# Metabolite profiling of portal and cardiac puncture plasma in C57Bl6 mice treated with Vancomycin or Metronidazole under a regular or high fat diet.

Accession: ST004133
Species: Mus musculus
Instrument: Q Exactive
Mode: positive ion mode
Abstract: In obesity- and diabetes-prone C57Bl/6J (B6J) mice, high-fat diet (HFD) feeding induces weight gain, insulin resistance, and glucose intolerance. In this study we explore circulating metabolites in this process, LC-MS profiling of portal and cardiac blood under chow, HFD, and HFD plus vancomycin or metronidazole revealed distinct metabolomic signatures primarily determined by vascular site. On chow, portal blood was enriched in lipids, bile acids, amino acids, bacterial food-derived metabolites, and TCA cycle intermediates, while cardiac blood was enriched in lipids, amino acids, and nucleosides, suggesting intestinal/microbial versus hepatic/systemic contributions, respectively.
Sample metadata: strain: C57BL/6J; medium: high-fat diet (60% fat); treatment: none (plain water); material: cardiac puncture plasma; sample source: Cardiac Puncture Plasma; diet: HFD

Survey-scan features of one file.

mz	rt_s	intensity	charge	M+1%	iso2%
217.103	561	1.7e5	-	-	-
111.055	561	2.2e5	-	-	-
84.959	561	4.6e5	-	-	-
178.058	562	1.5e6	-	-	-
110.071	562	8.0e5	-	-	-
322.152	562	5.2e5	1	13	5
116.070	563	1.2e6	-	-	-
672.404	563	3.2e5	1	30	-
150.038	563	2.1e5	-	-	-
196.153	563	1.9e5	-	-	-
115.086	564	7.9e5	-	-	-
170.024	564	3.0e5	-	-	-
672.905	564	2.2e5	-	-	-
149.045	564	2.4e5	1	6	-
140.067	564	1.8e5	1	6	-
716.930	564	3.0e5	2	49	-
483.966	564	2.5e5	-	-	-
156.071	564	1.8e5	-	-	-
716.429	565	4.2e5	-	-	-
240.179	565	2.2e5	-	-	-
115.086	565	1.3e6	1	5	-
84.959	565	4.4e5	-	-	-
212.102	565	2.2e5	1	12	-
134.100	566	4.7e5	-	-	-
70.065	566	2.0e5	-	-	-
155.078	566	4.4e5	-	-	-
483.631	567	3.8e5	-	-	-
84.959	567	3.9e5	-	-	-
89.107	568	1.7e6	1	4	-
72.080	568	1.2e6	-	-	-
129.101	570	2.2e6	-	-	-
147.105	570	1.1e6	-	-	-
221.148	570	4.3e5	-	-	-
122.546	570	3.1e5	-	-	-
190.137	570	3.0e5	-	-	-
111.038	570	2.9e5	-	-	-
100.111	570	2.1e5	-	-	-
147.103	570	4.6e5	-	-	-
694.415	570	3.1e5	2	66	-
102.127	571	2.4e6	-	-	-
114.091	571	2.0e5	-	-	-
315.198	571	2.2e5	-	-	-
185.068	571	6.1e5	-	-	-
477.268	571	3.9e5	1	15	-
247.036	571	3.2e5	-	-	-
738.441	571	2.9e5	2	72	-
128.070	571	2.1e5	-	-	-
331.162	571	2.0e5	-	-	-
191.076	572	1.2e6	-	-	-
231.064	572	7.2e5	1	16	-
499.250	572	5.6e5	-	-	-
359.161	572	3.8e5	-	-	-
347.135	572	2.1e5	-	-	-
521.231	572	4.4e5	-	-	-
689.314	572	2.0e5	-	-	-
426.197	572	1.9e5	-	-	-
667.334	572	1.9e5	-	-	-
510.240	572	1.7e5	-	-	-
272.090	572	1.7e5	-	-	-
293.216	572	3.7e5	-	-	-
437.188	572	1.8e5	-	-	-
111.038	572	1.8e5	-	-	-
101.107	573	3.5e5	-	-	-
102.127	573	2.6e6	-	-	-
204.133	573	9.6e5	-	-	-
118.086	573	1.5e6	-	-	-
147.107	573	1.4e6	-	-	-
102.127	574	2.6e6	-	-	-
132.076	574	4.7e5	-	-	-
205.154	574	4.2e5	-	-	-
217.153	574	3.6e5	-	-	-
498.975	574	2.0e5	-	-	-
170.091	574	6.8e5	1	6	-
226.115	574	4.4e5	-	-	-
498.307	574	4.4e5	3	71	-
203.138	575	3.4e5	1	10	-
84.080	576	9.1e5	-	-	-
476.745	576	2.0e5	-	-	-
125.986	576	1.9e6	-	-	-
246.154	576	3.4e5	1	11	-
127.105	577	4.7e5	-	-	-
145.169	577	2.1e5	-	-	-
109.075	577	5.4e5	-	-	-
716.429	577	1.8e5	1	43	-
483.632	578	1.8e5	3	74	-
191.138	578	9.3e5	1	9	-
109.075	578	7.7e5	1	7	-
188.127	578	4.1e5	1	9	-
513.317	578	3.3e5	-	-	-
127.099	579	1.8e5	-	-	-
512.982	580	3.8e5	-	-	-
122.071	581	1.4e6	1	7	-
118.086	581	7.1e5	-	-	-
144.101	581	5.3e5	1	10	-
144.047	581	3.2e5	-	-	-
84.959	582	3.4e5	-	-	-
75.099	583	4.7e5	-	-	-
118.086	584	6.8e5	-	-	-
84.959	584	3.1e5	-	-	-
75.099	586	5.0e5	-	-	-
118.086	587	6.4e5	-	-	-
174.159	587	2.6e5	-	-	-
130.086	588	3.7e5	-	-	-
162.131	588	2.7e5	-	-	-
435.110	589	2.8e5	1	21	10
527.658	589	3.0e5	3	93	-
413.128	589	4.8e5	1	20	8
207.068	589	1.9e5	2	19	-
148.042	590	1.6e6	1	5	5
75.099	592	5.0e5	-	-	-
512.982	593	2.1e5	-	-	-
276.153	594	2.5e5	1	13	-
542.668	594	1.9e5	3	53	-
118.085	594	5.7e5	-	-	-
167.012	595	1.3e6	-	-	-
542.333	595	2.3e5	-	-	-
227.112	595	5.1e5	1	11	-
128.070	596	1.8e5	-	-	-
241.153	597	5.8e5	1	14	3
118.086	597	4.8e5	-	-	-
102.127	602	2.4e6	-	-	-
128.070	603	1.8e5	-	-	-
128.070	604	1.8e5	-	-	-
141.958	606	1.6e6	1	2	4
79.021	606	2.8e6	-	-	-
161.128	607	3.2e5	1	10	-
75.099	607	4.8e5	-	-	-
357.211	611	1.9e5	1	18	-
171.185	613	5.1e5	-	-	-
355.152	613	2.7e5	1	18	6
102.127	613	2.3e6	-	-	-
75.099	614	4.8e5	-	-	-
128.070	617	1.8e5	-	-	-
188.115	619	3.4e5	2	18	-
144.981	620	6.6e5	-	-	-
146.979	620	4.6e5	-	-	-
171.148	621	5.9e5	-	-	-
103.130	621	1.7e5	-	-	-
175.143	622	2.5e6	1	8	-
128.070	622	1.8e5	1	9	-
141.958	623	1.6e6	-	-	-
113.107	624	5.3e5	1	8	-
198.123	625	2.0e5	-	-	-
126.054	626	2.1e5	-	-	-
173.077	627	3.6e5	-	-	-
146.979	627	4.4e5	1	6	-
128.070	627	1.9e5	-	-	-
102.127	628	2.3e6	-	-	-
144.981	628	6.7e5	-	-	-
171.185	628	5.0e5	-	-	-
118.086	631	3.3e5	-	-	-
128.070	631	1.7e5	-	-	-
171.148	633	6.1e5	-	-	-
128.070	634	1.8e5	1	11	-
104.106	636	4.8e5	-	-	-
296.064	637	1.7e5	-	-	-
241.128	638	1.5e6	1	11	-
121.068	638	2.9e5	-	-	-
75.099	639	4.7e5	-	-	-
102.127	640	2.3e6	-	-	-
260.195	641	1.9e5	1	15	-
128.070	644	1.8e5	-	-	-
167.012	645	1.0e6	-	-	-
75.099	645	3.9e5	-	-	-
128.070	646	1.7e5	-	-	-
79.021	647	2.7e6	-	-	-
128.070	647	1.8e5	-	-	-
171.148	647	5.4e5	-	-	-
75.099	649	4.6e5	-	-	-
79.021	650	2.7e6	-	-	-
79.021	651	2.7e6	-	-	-
102.127	651	2.2e6	-	-	-
128.070	651	1.8e5	-	-	-
75.099	652	4.5e5	-	-	-
75.099	653	4.6e5	-	-	-
224.010	654	2.5e5	-	-	-
180.989	654	2.2e5	-	-	-
186.980	654	1.9e5	-	-	-
146.979	654	4.5e5	-	-	-
246.179	655	1.3e6	1	11	-
123.594	655	3.2e5	-	-	-
128.070	655	1.9e5	-	-	-
171.148	657	5.8e5	-	-	-
75.099	658	4.4e5	-	-	-
126.054	658	2.1e5	-	-	-
205.154	659	2.9e5	-	-	-
79.021	660	2.5e6	-	-	-
75.099	661	4.8e5	-	-	-
102.127	662	2.3e6	-	-	-
75.099	662	4.7e5	-	-	-
79.021	663	2.6e6	-	-	-
79.021	665	2.7e6	-	-	-
128.070	665	1.8e5	-	-	-
102.127	665	2.3e6	-	-	-
242.640	666	1.1e6	2	26	-
75.099	666	4.1e5	-	-	-
126.054	666	2.2e5	-	-	-
75.099	667	4.6e5	-	-	-
75.099	670	4.3e5	-	-	-
79.021	671	2.4e6	-	-	-
79.021	673	2.6e6	-	-	-
158.026	674	1.2e6	1	7	-
129.101	674	6.6e5	-	-	-
129.101	675	9.4e5	1	7	-
79.021	677	2.5e6	-	-	-
75.099	679	4.9e5	-	-	-
130.086	680	2.6e5	-	-	-
102.127	681	2.3e6	-	-	-
214.646	681	2.7e5	2	26	-
100.075	681	1.9e5	-	-	-
171.148	682	5.9e5	-	-	-
128.070	683	1.8e5	-	-	-
163.132	683	7.4e5	-	-	-
79.021	685	2.6e6	-	-	-
126.054	685	2.3e5	-	-	-
163.132	685	6.7e5	-	-	-
196.153	685	2.1e5	1	10	-
171.148	686	5.5e5	-	-	-
118.064	688	1.8e5	-	-	-
79.021	689	2.7e6	-	-	-
163.132	689	7.1e5	-	-	-
171.148	690	5.6e5	-	-	-
75.099	691	4.5e5	-	-	-
357.247	692	5.4e5	1	18	-
179.127	692	1.5e6	2	18	-
79.021	697	2.6e6	-	-	-
240.179	697	2.3e5	-	-	-
75.100	699	4.4e5	-	-	-
79.021	700	2.5e6	-	-	-
79.021	702	2.6e6	-	-	-
167.012	702	7.8e5	-	-	-
128.070	702	1.9e5	-	-	-
75.099	703	4.3e5	-	-	-
79.021	704	2.5e6	-	-	-
102.127	704	2.1e6	-	-	-
171.148	704	5.8e5	-	-	-
126.054	705	2.2e5	-	-	-
185.128	705	3.0e5	2	19	-
128.070	706	1.8e5	-	-	-
79.021	707	2.4e6	-	-	-
146.164	707	1.6e6	-	-	-
102.127	707	2.1e6	-	-	-
126.054	708	2.3e5	-	-	-
79.021	709	2.6e6	-	-	-
79.021	709	2.4e6	-	-	-
79.021	710	2.7e6	-	-	-
75.099	716	4.4e5	-	-	-
102.127	716	2.1e6	-	-	-
118.064	719	1.9e5	-	-	-
391.281	719	2.4e5	-	-	-
79.021	719	2.4e6	-	-	-
102.127	720	2.1e6	-	-	-
75.099	720	4.6e5	-	-	-
128.070	720	1.7e5	1	10	-
79.021	720	2.6e6	-	-	-
163.132	720	7.1e5	-	-	-
128.070	720	1.8e5	-	-	-
171.185	721	4.5e5	-	-	-
100.075	722	1.9e5	1	4	-
79.021	722	2.5e6	-	-	-
102.127	724	2.3e6	-	-	-
79.021	726	2.5e6	-	-	-
79.021	726	2.3e6	-	-	-
126.054	728	2.5e5	-	-	-
79.021	729	2.0e6	-	-	-
128.070	729	1.9e5	-	-	-
128.070	732	1.8e5	-	-	-
128.070	733	1.7e5	-	-	-
128.070	736	1.7e5	-	-	-
79.021	736	2.4e6	-	-	-
75.099	737	4.4e5	-	-	-
171.148	739	5.7e5	-	-	-
79.021	740	2.7e6	-	-	-
79.021	742	2.4e6	-	-	-
79.021	745	2.3e6	-	-	-
128.070	746	1.7e5	-	-	-
79.021	746	2.3e6	-	-	-
79.021	747	2.4e6	-	-	-
126.054	748	2.3e5	-	-	-
79.021	748	2.5e6	-	-	-
128.070	751	1.7e5	-	-	-
79.021	752	2.5e6	-	-	-
79.021	752	2.4e6	-	-	-
126.054	756	2.3e5	-	-	-
102.127	756	2.1e6	-	-	-
163.132	757	6.9e5	-	-	-
167.012	757	7.2e5	-	-	-
79.021	759	2.3e6	-	-	-
79.021	760	2.4e6	-	-	-
126.054	762	2.4e5	-	-	-
128.070	762	1.8e5	-	-	-
79.021	763	2.4e6	-	-	-
163.132	764	6.9e5	-	-	-
79.021	765	2.5e6	-	-	-
84.959	767	1.7e5	-	-	-
171.148	768	5.2e5	-	-	-
79.021	768	2.3e6	-	-	-
79.021	768	2.5e6	-	-	-
79.021	770	2.1e6	-	-	-
279.684	772	1.8e5	2	39	-
128.070	774	2.0e5	-	-	-
102.127	775	2.0e6	-	-	-
75.100	777	3.6e5	-	-	-
214.099	777	1.8e5	-	-	-
171.148	782	5.5e5	-	-	-
102.127	784	2.0e6	-	-	-
163.132	784	6.8e5	-	-	-
79.021	784	2.3e6	-	-	-
118.064	786	2.0e5	-	-	-
75.099	788	4.1e5	-	-	-
167.012	792	7.2e5	-	-	-
163.132	792	7.0e5	-	-	-
79.021	792	2.3e6	-	-	-
100.075	792	1.8e5	-	-	-
214.077	793	1.8e5	-	-	-
126.054	794	2.5e5	-	-	-
79.021	794	2.3e6	-	-	-
171.148	795	5.3e5	-	-	-
79.021	796	2.0e6	-	-	-
171.185	797	4.4e5	-	-	-
102.127	798	2.0e6	-	-	-
159.968	799	7.5e5	-	-	-
184.985	799	6.5e5	1	4	40
144.981	799	3.3e5	-	-	-
224.010	799	2.4e5	-	-	-
183.988	799	1.9e5	-	-	-
79.021	799	2.2e6	-	-	-
79.021	800	2.1e6	-	-	-
79.021	803	2.2e6	-	-	-
102.127	803	1.9e6	-	-	-
171.148	803	5.5e5	-	-	-
125.986	803	5.7e5	-	-	-
75.100	803	3.8e5	-	-	-
102.127	804	1.9e6	-	-	-
75.099	807	4.1e5	-	-	-
75.099	810	3.7e5	-	-	-
79.021	812	2.3e6	-	-	-
102.127	812	2.1e6	-	-	-
110.019	817	1.8e5	-	-	-
79.021	819	2.1e6	-	-	-
75.099	819	4.4e5	-	-	-
128.070	819	1.9e5	1	8	-
79.021	821	2.1e6	-	-	-
158.026	827	1.3e6	-	-	-
171.148	827	5.4e5	-	-	-
129.101	827	2.8e5	-	-	-
102.127	828	2.0e6	-	-	-
163.132	829	7.1e5	-	-	-
129.101	829	3.8e5	-	-	-
79.021	829	2.0e6	-	-	-
79.021	830	2.1e6	-	-	-
129.101	830	4.4e5	1	7	-
79.021	832	2.2e6	-	-	-
129.101	832	3.1e5	-	-	-
79.021	833	1.9e6	-	-	-
126.054	839	2.4e5	-	-	-
75.099	844	4.0e5	-	-	-
79.021	845	2.0e6	-	-	-
79.021	847	2.0e6	-	-	-
75.099	847	4.0e5	-	-	-
79.021	849	2.0e6	-	-	-
102.127	849	2.0e6	-	-	-
75.099	850	4.2e5	-	-	-
75.099	853	4.0e5	-	-	-
126.054	854	2.2e5	-	-	-
214.078	854	1.8e5	-	-	-
128.070	854	1.7e5	-	-	-
79.021	854	1.9e6	-	-	-
79.021	857	1.7e6	-	-	-
75.100	858	3.7e5	1	2	-
163.132	860	6.9e5	-	-	-
128.070	861	1.7e5	-	-	-
79.021	863	2.0e6	-	-	-
163.132	863	6.9e5	-	-	-
171.148	863	5.1e5	-	-	-
100.075	863	1.9e5	-	-	-
126.054	865	2.4e5	-	-	-
79.021	866	1.9e6	-	-	-
171.148	867	5.3e5	-	-	-
79.021	871	1.9e6	-	-	-
75.100	871	3.6e5	-	-	-
128.070	872	1.7e5	-	-	-
79.021	873	2.0e6	-	-	-
126.054	878	2.3e5	-	-	-
128.070	881	1.7e5	-	-	-
79.021	883	1.7e6	-	-	-
214.099	884	1.7e5	-	-	-
79.021	885	1.7e6	-	-	-
159.968	889	3.9e5	-	-	-
102.127	889	2.0e6	-	-	-
79.021	889	1.9e6	-	-	-
171.185	890	4.5e5	-	-	-
79.021	891	1.7e6	-	-	-
171.148	892	5.3e5	-	-	-
159.968	895	1.5e6	-	-	-
121.965	895	1.1e6	1	3	45
103.955	895	6.3e5	-	-	-
180.989	895	4.0e5	1	5	-
113.963	895	3.4e5	-	-	-
105.953	895	3.2e5	-	-	-
